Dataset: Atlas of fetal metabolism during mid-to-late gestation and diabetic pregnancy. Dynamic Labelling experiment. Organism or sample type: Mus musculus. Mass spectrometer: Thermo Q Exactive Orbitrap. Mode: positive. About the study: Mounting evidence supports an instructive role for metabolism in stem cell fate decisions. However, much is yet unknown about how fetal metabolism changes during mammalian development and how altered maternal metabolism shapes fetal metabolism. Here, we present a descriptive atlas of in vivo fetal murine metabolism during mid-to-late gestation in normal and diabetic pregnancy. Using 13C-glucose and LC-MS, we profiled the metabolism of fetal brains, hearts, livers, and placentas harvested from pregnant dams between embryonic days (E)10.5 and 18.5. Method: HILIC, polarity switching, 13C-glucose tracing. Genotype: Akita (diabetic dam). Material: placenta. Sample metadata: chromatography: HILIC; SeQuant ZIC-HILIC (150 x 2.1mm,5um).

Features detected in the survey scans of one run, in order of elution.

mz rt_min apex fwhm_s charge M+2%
163.1152 25.38 2.9e3 38 - -
88.0396 25.38 2.8e3 17 - -
214.1793 25.38 2.7e3 28 - -
128.9485 25.44 2.9e4 45 - -
762.7624 25.44 4.5e3 82 - -
253.1788 25.44 3.7e3 150 - -
149.0958 25.44 2.4e3 38 - -
152.1064 25.44 2.4e3 24 - -
476.3042 25.44 2.3e3 35 - -
605.3699 25.44 2.1e3 41 - -
950.7359 25.50 2.8e3 86 - -
659.7748 25.50 2.6e3 28 - -
206.0662 25.50 2.5e3 51 - -
141.1019 25.55 3.5e3 89 - -
822.7381 25.55 3.2e3 105 - -
206.0243 25.55 2.7e3 45 - -
432.2362 25.55 2.4e3 38 - -
262.1427 25.55 2.4e3 61 - -
128.1431 25.55 2.0e3 28 - -
112.1247 25.61 4.3e3 75 - -
128.9630 25.61 3.8e3 34 - -
687.7990 25.61 3.6e3 132 - -
149.1322 25.61 2.8e3 130 - -
170.9498 25.61 2.7e3 45 - -
171.1010 25.67 3.9e3 136 - -
225.1841 25.67 3.2e3 140 - -
740.7813 25.67 3.2e3 163 - -
274.8936 25.67 3.0e3 41 - -
204.1223 25.67 2.8e3 52 - -
118.0683 25.67 2.7e3 54 - -
153.1019 25.67 2.7e3 75 - -
137.0707 25.67 2.7e3 24 - -
370.1845 25.67 2.4e3 35 - -
572.8025 25.72 3.9e3 96 - -
413.0117 25.72 2.8e3 17 - -
139.0860 25.72 2.6e3 34 - -
100.0759 25.78 4.2e4 93 - -
128.9483 25.78 3.0e4 78 - -
625.7995 25.78 4.3e3 95 - -
112.1080 25.84 3.8e4 78 - -
438.3769 25.84 3.6e3 144 - -
163.0384 25.84 3.2e3 38 - -
548.8625 25.84 3.2e3 99 - -
138.0908 25.84 3.0e3 61 - -
183.1375 25.84 3.0e3 177 - -
96.0806 25.84 3.0e3 96 - -
225.1227 25.84 2.7e3 31 - -
152.1065 25.84 2.6e3 27 - -
112.1261 25.90 5.1e3 21 - -
625.7840 25.90 4.9e3 81 - -
128.9387 25.90 4.1e3 34 - -
910.7186 25.90 3.2e3 41 - -
447.3455 25.90 3.1e3 58 - -
106.9889 25.90 2.9e3 21 - -
554.8120 25.90 2.3e3 41 - -
132.0650 25.90 2.2e3 41 - -
230.2470 25.96 2.2e4 41 1 -
848.7174 25.96 3.5e3 85 - -
711.7527 25.96 3.0e3 108 - -
404.4332 25.96 3.0e3 48 - -
645.8089 25.96 2.9e3 41 - -
448.8485 25.96 2.7e3 31 - -
751.7718 26.01 3.9e3 122 - -
198.1847 26.01 3.7e3 167 - -
157.0851 26.01 3.2e3 52 - -
110.1046 26.01 2.8e3 21 - -
866.7248 26.07 4.1e3 37 - -
300.2005 26.07 2.9e3 44 - -
120.0554 26.12 3.1e3 31 - -
371.3140 26.12 2.5e3 24 - -
149.0261 26.12 2.5e3 54 - -
275.2572 26.12 1.9e3 17 - -
112.1211 26.18 5.1e3 156 - -
157.0854 26.18 2.8e3 24 - -
261.1587 26.18 2.8e3 47 - -
435.8534 26.23 3.7e3 64 - -
192.1378 26.23 2.5e3 54 - -
272.2573 26.23 2.3e3 27 - -
234.9118 26.29 4.2e3 64 - -
141.1019 26.29 2.9e3 30 - -
510.3970 26.35 2.9e3 14 - -
240.1698 26.35 2.7e3 34 - -
412.3191 26.35 2.3e3 17 - -
249.1841 26.40 2.9e3 111 - -
129.1271 26.40 2.5e3 34 - -
300.1430 26.40 2.5e3 40 - -
229.1985 26.40 2.5e3 37 - -
187.1073 26.40 1.8e3 17 - -
112.1083 26.46 3.4e4 44 - -
128.9487 26.46 2.4e4 64 - -
910.7175 26.46 3.1e3 37 - -
457.4147 26.46 2.6e3 47 - -
482.8206 26.46 2.2e3 24 - -
186.9116 26.52 3.5e3 118 - -
158.0959 26.52 2.4e3 24 - -
440.8282 26.57 3.1e3 67 - -
150.0909 26.57 2.6e3 57 - -
134.0713 26.57 2.5e3 34 - -
165.1018 26.57 2.3e3 24 - -
202.2159 26.63 1.0e4 30 - -
181.0966 26.63 3.1e3 50 - -
157.1219 26.63 3.0e3 60 - -
672.7666 26.63 2.7e3 54 - -
370.1844 26.63 2.7e3 60 - -
90.0916 26.68 3.8e4 37 - -
361.0320 26.68 2.9e3 47 - -
82.9453 26.68 2.8e3 108 - -
245.1487 26.68 2.7e3 30 - -
136.0866 26.68 2.6e3 24 - -
448.8488 26.68 2.5e3 44 - -
331.0007 26.68 2.4e3 17 - -
376.8571 26.74 3.3e3 74 - -
215.1636 26.74 2.7e3 91 - -
588.7848 26.74 2.1e3 47 - -
304.2988 26.80 4.8e3 37 - -
271.1158 26.80 2.1e3 23 - -
168.9419 26.85 2.4e3 47 - -
90.0552 26.85 2.3e3 50 - -
128.9685 26.91 3.1e3 40 - -
207.1737 26.91 2.0e3 27 - -
169.0967 26.91 2.0e3 47 - -
228.9008 26.97 3.5e3 71 - -
138.0909 26.97 2.8e3 24 - -
139.0861 26.97 2.7e3 50 - -
167.1426 26.97 2.4e3 47 - -
149.0958 27.02 3.2e3 104 - -
85.0651 27.02 2.3e3 24 - -
694.7490 27.02 2.2e3 24 - -
79.0229 27.08 2.1e3 30 - -
446.4243 27.13 2.8e3 34 - -
137.0707 27.13 2.6e3 40 - -
240.1697 27.13 2.6e3 20 - -
570.4550 27.13 2.4e3 47 - -
234.0702 27.13 2.3e3 47 - -
223.1685 27.19 3.1e3 95 - -
280.1612 27.19 2.7e3 37 - -
271.2257 27.19 2.7e3 44 - -
716.7296 27.19 2.6e3 40 - -
288.1432 27.19 2.5e3 27 - -
279.1002 27.19 2.3e3 34 - -
212.0862 27.25 5.3e3 30 - -
140.0697 27.25 2.6e3 71 - -
138.0168 27.25 2.4e3 40 - -
650.7584 27.30 3.9e3 84 - -
416.2129 27.35 2.0e3 34 - -
112.1080 27.41 3.8e4 57 - -
232.0396 27.41 2.5e3 17 - -
252.9962 27.41 2.4e3 30 - -
300.1430 27.41 2.0e3 30 - -
192.1377 27.47 2.6e3 47 - -
174.1847 27.52 2.0e3 20 - -
120.0652 27.52 2.0e3 40 - -
136.0866 27.58 2.2e3 30 - -
212.0837 27.69 6.1e3 101 - -
